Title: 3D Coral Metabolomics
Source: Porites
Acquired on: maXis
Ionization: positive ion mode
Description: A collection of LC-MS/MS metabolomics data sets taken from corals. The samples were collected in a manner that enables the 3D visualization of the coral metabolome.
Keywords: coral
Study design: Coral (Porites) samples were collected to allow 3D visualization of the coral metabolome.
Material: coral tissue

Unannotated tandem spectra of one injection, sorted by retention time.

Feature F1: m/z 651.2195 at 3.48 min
|| ProductMz || Int. ||
|| 86.098 || 13 ||
|| 96.054 || 10 ||
|| 158.140 || 10 ||
|| 176.054 || 11 ||
|| 253.173 || 13 ||
|| 285.128 || 9 ||
|| 286.177 || 13 ||
|| 318.106 || 11 ||
|| 320.112 || 10 ||
|| 337.105 || 100 ||
|| 337.148 || 10 ||
|| 338.105 || 24 ||
|| 365.173 || 12 ||
|| 449.992 || 13 ||
|| 477.861 || 10 ||
|| 495.844 || 10 ||
|| 508.799 || 10 ||
|| 530.164 || 11 ||
|| 558.447 || 12 ||
|| 598.175 || 11 ||
|| 630.228 || 10 ||
|| 641.305 || 10 ||

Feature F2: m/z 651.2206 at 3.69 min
|| ProductMz || Int. ||
|| 130.107 || 12 ||
|| 138.059 || 15 ||
|| 187.113 || 11 ||
|| 217.069 || 11 ||
|| 229.094 || 13 ||
|| 255.135 || 12 ||
|| 279.923 || 14 ||
|| 303.179 || 14 ||
|| 337.106 || 100 ||
|| 338.108 || 19 ||
|| 365.140 || 14 ||
|| 404.188 || 13 ||
|| 413.137 || 13 ||
|| 434.965 || 11 ||
|| 439.100 || 12 ||
|| 470.253 || 11 ||
|| 475.050 || 11 ||
|| 501.059 || 11 ||
|| 527.062 || 11 ||
|| 530.888 || 12 ||
|| 578.963 || 11 ||
|| 595.219 || 14 ||

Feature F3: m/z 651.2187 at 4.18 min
|| ProductMz || Int. ||
|| 86.094 || 14 ||
|| 129.105 || 10 ||
|| 136.081 || 11 ||
|| 139.035 || 11 ||
|| 143.117 || 11 ||
|| 201.057 || 11 ||
|| 255.075 || 13 ||
|| 273.071 || 12 ||
|| 279.165 || 13 ||
|| 312.213 || 11 ||
|| 320.056 || 11 ||
|| 335.712 || 12 ||
|| 337.106 || 100 ||
|| 337.181 || 13 ||
|| 338.108 || 28 ||
|| 418.825 || 12 ||
|| 424.675 || 13 ||
|| 453.144 || 12 ||
|| 463.754 || 11 ||
|| 556.242 || 12 ||
|| 586.362 || 12 ||
|| 589.254 || 12 ||

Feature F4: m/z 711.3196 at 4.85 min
|| ProductMz || Int. ||
|| 86.033 || 5 ||
|| 121.102 || 6 ||
|| 133.101 || 5 ||
|| 162.094 || 6 ||
|| 179.114 || 6 ||
|| 187.077 || 5 ||
|| 213.162 || 12 ||
|| 249.102 || 5 ||
|| 332.304 || 5 ||
|| 338.087 || 5 ||
|| 341.120 || 5 ||
|| 349.232 || 12 ||
|| 416.972 || 5 ||
|| 473.120 || 5 ||
|| 478.253 || 5 ||
|| 521.200 || 6 ||
|| 536.878 || 5 ||
|| 549.266 || 14 ||
|| 550.276 || 5 ||
|| 555.014 || 5 ||
|| 709.205 || 5 ||
|| 711.320 || 100 ||

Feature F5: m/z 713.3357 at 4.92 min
|| ProductMz || Int. ||
|| 104.112 || 13 ||
|| 135.088 || 10 ||
|| 154.092 || 8 ||
|| 155.031 || 8 ||
|| 173.135 || 12 ||
|| 181.082 || 15 ||
|| 258.186 || 9 ||
|| 309.997 || 9 ||
|| 321.055 || 10 ||
|| 337.117 || 8 ||
|| 351.235 || 8 ||
|| 363.216 || 9 ||
|| 399.191 || 10 ||
|| 431.184 || 10 ||
|| 464.987 || 9 ||
|| 499.595 || 8 ||
|| 535.252 || 8 ||
|| 539.921 || 9 ||
|| 540.291 || 8 ||
|| 605.006 || 9 ||
|| 711.321 || 30 ||
|| 713.334 || 100 ||

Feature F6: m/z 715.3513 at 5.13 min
|| ProductMz || Int. ||
|| 97.030 || 15 ||
|| 169.879 || 14 ||
|| 195.943 || 16 ||
|| 218.206 || 11 ||
|| 219.209 || 11 ||
|| 265.193 || 12 ||
|| 353.100 || 12 ||
|| 353.246 || 13 ||
|| 369.173 || 11 ||
|| 371.112 || 14 ||
|| 374.886 || 12 ||
|| 384.320 || 12 ||
|| 430.193 || 15 ||
|| 431.241 || 12 ||
|| 472.000 || 11 ||
|| 480.128 || 12 ||
|| 504.191 || 12 ||
|| 532.029 || 11 ||
|| 544.995 || 13 ||
|| 553.297 || 20 ||
|| 567.327 || 12 ||
|| 715.349 || 100 ||

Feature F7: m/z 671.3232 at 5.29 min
|| ProductMz || Int. ||
|| 85.028 || 9 ||
|| 173.132 || 9 ||
|| 216.179 || 10 ||
|| 239.180 || 10 ||
|| 254.209 || 10 ||
|| 273.153 || 9 ||
|| 306.980 || 9 ||
|| 337.110 || 12 ||
|| 344.189 || 10 ||
|| 350.967 || 10 ||
|| 351.030 || 10 ||
|| 353.134 || 9 ||
|| 385.174 || 10 ||
|| 390.032 || 10 ||
|| 392.031 || 9 ||
|| 415.240 || 10 ||
|| 430.181 || 11 ||
|| 509.278 || 15 ||
|| 510.286 || 10 ||
|| 609.110 || 10 ||
|| 669.311 || 10 ||
|| 671.326 || 100 ||

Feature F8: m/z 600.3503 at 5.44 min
|| ProductMz || Int. ||
|| 110.965 || 7 ||
|| 153.055 || 7 ||
|| 180.088 || 6 ||
|| 186.146 || 7 ||
|| 197.040 || 6 ||
|| 234.125 || 10 ||
|| 279.162 || 6 ||
|| 310.116 || 6 ||
|| 315.163 || 6 ||
|| 333.653 || 6 ||
|| 337.265 || 6 ||
|| 351.144 || 8 ||
|| 367.185 || 6 ||
|| 397.243 || 6 ||
|| 441.258 || 6 ||
|| 449.700 || 7 ||
|| 479.240 || 18 ||
|| 534.627 || 6 ||
|| 541.277 || 100 ||
|| 542.276 || 35 ||
|| 543.275 || 14 ||
|| 582.406 || 6 ||

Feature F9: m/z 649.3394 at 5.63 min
|| ProductMz || Int. ||
|| 107.968 || 13 ||
|| 152.019 || 12 ||
|| 155.841 || 16 ||
|| 157.015 || 17 ||
|| 249.094 || 17 ||
|| 255.157 || 13 ||
|| 258.093 || 18 ||
|| 270.067 || 13 ||
|| 286.244 || 14 ||
|| 337.112 || 54 ||
|| 343.179 || 15 ||
|| 347.108 || 14 ||
|| 348.035 || 13 ||
|| 357.202 || 12 ||
|| 389.230 || 17 ||
|| 390.698 || 13 ||
|| 435.877 || 15 ||
|| 437.191 || 24 ||
|| 438.201 || 15 ||
|| 509.283 || 15 ||
|| 596.154 || 14 ||
|| 649.340 || 100 ||

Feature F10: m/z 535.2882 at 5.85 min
|| ProductMz || Int. ||
|| 95.051 || 6 ||
|| 104.108 || 7 ||
|| 109.063 || 5 ||
|| 147.118 || 6 ||
|| 164.069 || 6 ||
|| 166.076 || 6 ||
|| 184.074 || 6 ||
|| 212.060 || 6 ||
|| 212.109 || 5 ||
|| 219.214 || 6 ||
|| 236.149 || 11 ||
|| 244.155 || 6 ||
|| 262.216 || 5 ||
|| 279.135 || 7 ||
|| 285.098 || 5 ||
|| 336.167 || 5 ||
|| 362.878 || 6 ||
|| 366.979 || 7 ||
|| 373.243 || 5 ||
|| 426.260 || 7 ||
|| 533.268 || 6 ||
|| 535.288 || 100 ||

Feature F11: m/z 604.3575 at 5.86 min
|| ProductMz || Int. ||
|| 93.023 || 12 ||
|| 104.111 || 41 ||
|| 107.051 || 15 ||
|| 184.074 || 100 ||
|| 211.131 || 12 ||
|| 222.090 || 19 ||
|| 235.023 || 14 ||
|| 275.045 || 13 ||
|| 281.111 || 14 ||
|| 293.050 || 12 ||
|| 312.119 || 38 ||
|| 325.157 || 13 ||
|| 336.199 || 13 ||
|| 340.150 || 12 ||
|| 349.200 || 18 ||
|| 373.251 || 13 ||
|| 395.203 || 23 ||
|| 395.235 || 19 ||
|| 423.159 || 15 ||
|| 428.200 || 12 ||
|| 506.027 || 14 ||
|| 562.352 || 12 ||

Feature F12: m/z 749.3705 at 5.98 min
|| ProductMz || Int. ||
|| 211.150 || 14 ||
|| 272.047 || 16 ||
|| 303.133 || 13 ||
|| 332.188 || 14 ||
|| 334.238 || 17 ||
|| 344.181 || 13 ||
|| 347.175 || 15 ||
|| 351.287 || 13 ||
|| 374.670 || 15 ||
|| 375.193 || 13 ||
|| 381.202 || 23 ||
|| 383.216 || 58 ||
|| 384.226 || 14 ||
|| 389.269 || 22 ||
|| 410.268 || 22 ||
|| 411.249 || 21 ||
|| 412.264 || 14 ||
|| 587.324 || 15 ||
|| 648.817 || 14 ||
|| 665.024 || 13 ||
|| 671.153 || 21 ||
|| 749.373 || 100 ||
